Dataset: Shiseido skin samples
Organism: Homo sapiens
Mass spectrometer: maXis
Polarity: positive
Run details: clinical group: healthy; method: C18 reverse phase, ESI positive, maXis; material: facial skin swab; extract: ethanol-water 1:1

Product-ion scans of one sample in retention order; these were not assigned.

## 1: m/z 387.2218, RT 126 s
89.061  21
101.061  31
133.084  14
163.099  15
207.125  14
247.111  10
273.111  11
339.145  10
351.134  53
387.219  100

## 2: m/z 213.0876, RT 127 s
104.031  5
138.103  5
145.058  6
147.053  8
154.057  27
160.055  20
163.029  6
167.064  10
182.071  56
213.088  100

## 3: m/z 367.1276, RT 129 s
207.055  37
215.033  32
224.024  31
252.903  18
277.095  27
277.122  18
278.917  18
298.066  24
321.118  100
365.000  19

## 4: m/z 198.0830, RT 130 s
110.032  2
119.033  2
132.043  4
154.057  4
161.062  2
174.974  3
176.068  11
178.067  2
189.046  3
198.083  100

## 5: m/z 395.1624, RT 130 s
139.055  8
207.056  8
224.022  7
248.933  7
263.078  8
307.115  11
322.104  8
351.129  7
393.173  12
395.164  100

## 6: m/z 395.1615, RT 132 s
175.024  3
198.080  5
219.047  3
233.071  4
247.036  4
263.078  8
307.110  6
351.140  6
393.175  13
395.164  100

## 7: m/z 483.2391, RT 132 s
307.113  6
332.863  4
347.297  3
374.815  3
395.151  4
417.148  3
421.214  4
464.963  3
481.226  100
483.239  57

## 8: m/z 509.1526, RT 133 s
279.110  21
285.055  32
307.110  24
351.136  26
373.113  19
395.161  100
417.140  22
448.832  23
451.496  22
507.496  34

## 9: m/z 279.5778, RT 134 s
97.028  33
170.060  24
170.995  28
185.080  100
208.053  26
237.025  24
259.063  57
268.067  65
269.077  30
277.075  37

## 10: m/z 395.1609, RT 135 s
175.054  10
219.055  9
245.067  15
253.040  9
260.920  9
307.108  11
307.894  13
335.053  12
393.174  21
395.161  100

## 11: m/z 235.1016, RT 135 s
137.052  5
158.994  5
182.069  11
207.056  3
212.151  3
213.094  17
214.094  5
216.061  5
216.941  3
235.100  100

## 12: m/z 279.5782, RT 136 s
110.974  29
153.056  53
158.037  24
166.998  23
177.003  34
185.080  100
259.062  41
263.087  37
268.073  53
277.078  24

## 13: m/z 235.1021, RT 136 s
152.061  3
160.058  3
163.026  3
167.064  11
182.071  11
189.083  4
191.075  6
213.087  9
219.053  4
235.101  100

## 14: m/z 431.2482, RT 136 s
89.058  9
145.087  17
163.093  17
207.126  18
219.121  12
225.133  14
263.146  16
307.169  14
395.162  9
431.248  100

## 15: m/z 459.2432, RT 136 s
133.086  11
151.095  21
153.054  49
171.068  14
195.128  16
197.079  28
215.090  58
259.117  100
303.143  94
427.217  45

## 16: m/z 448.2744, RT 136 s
133.087  8
145.083  20
251.147  5
277.076  7
351.054  5
379.193  35
401.174  11
411.359  5
431.249  100
432.253  36

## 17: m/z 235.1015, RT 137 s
145.053  3
160.056  11
161.051  3
167.064  14
182.069  28
189.080  6
204.083  12
213.086  8
213.862  3
235.102  100

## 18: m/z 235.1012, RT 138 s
145.053  6
160.057  22
182.069  31
189.079  4
193.040  4
204.083  3
213.087  21
214.088  3
219.100  3
235.101  100

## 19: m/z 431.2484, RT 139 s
101.060  13
133.088  10
145.084  14
181.105  14
195.104  7
207.134  11
219.124  7
225.135  7
303.915  7
431.250  100

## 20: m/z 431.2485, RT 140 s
189.117  27
195.122  35
219.120  15
251.148  20
263.154  18
269.159  28
294.944  15
344.079  20
365.107  16
431.251  100

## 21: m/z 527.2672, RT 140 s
525.252  100
527.267  35

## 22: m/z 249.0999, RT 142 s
140.058  22
146.037  29
147.046  25
173.932  23
203.071  21
207.055  29
211.960  23
217.107  22
240.090  22
249.098  100

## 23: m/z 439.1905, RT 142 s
233.075  5
257.109  5
267.080  5
307.105  6
315.109  5
343.359  6
379.191  6
405.342  8
437.199  25
439.195  100

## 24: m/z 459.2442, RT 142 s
97.028  11
133.085  18
171.063  19
177.116  12
215.095  32
259.118  100
260.118  20
303.150  58
308.669  12
427.215  26

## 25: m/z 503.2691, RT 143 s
133.085  14
153.055  48
171.064  16
195.122  21
215.089  37
259.117  80
303.144  100
304.147  24
347.173  59
471.246  37

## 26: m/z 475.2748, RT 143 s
133.087  7
145.085  8
163.093  5
189.111  11
251.143  7
269.161  6
295.173  7
432.244  4
439.187  4
475.274  100

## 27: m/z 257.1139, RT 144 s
154.053  4
160.057  4
167.063  11
182.069  10
189.076  6
204.086  14
219.060  4
226.100  3
235.099  8
257.115  100

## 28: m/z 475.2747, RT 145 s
89.056  9
99.044  6
133.084  31
145.087  7
189.115  10
207.122  6
251.149  8
269.158  6
431.248  7
475.275  100

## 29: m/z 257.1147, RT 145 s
146.042  3
160.056  14
167.065  10
176.068  4
182.068  27
189.078  4
204.083  30
235.102  9
237.062  4
257.114  100

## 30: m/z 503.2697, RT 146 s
151.097  34
153.055  49
195.121  33
197.080  27
215.088  39
241.106  25
259.117  82
303.142  100
347.171  76
471.239  39
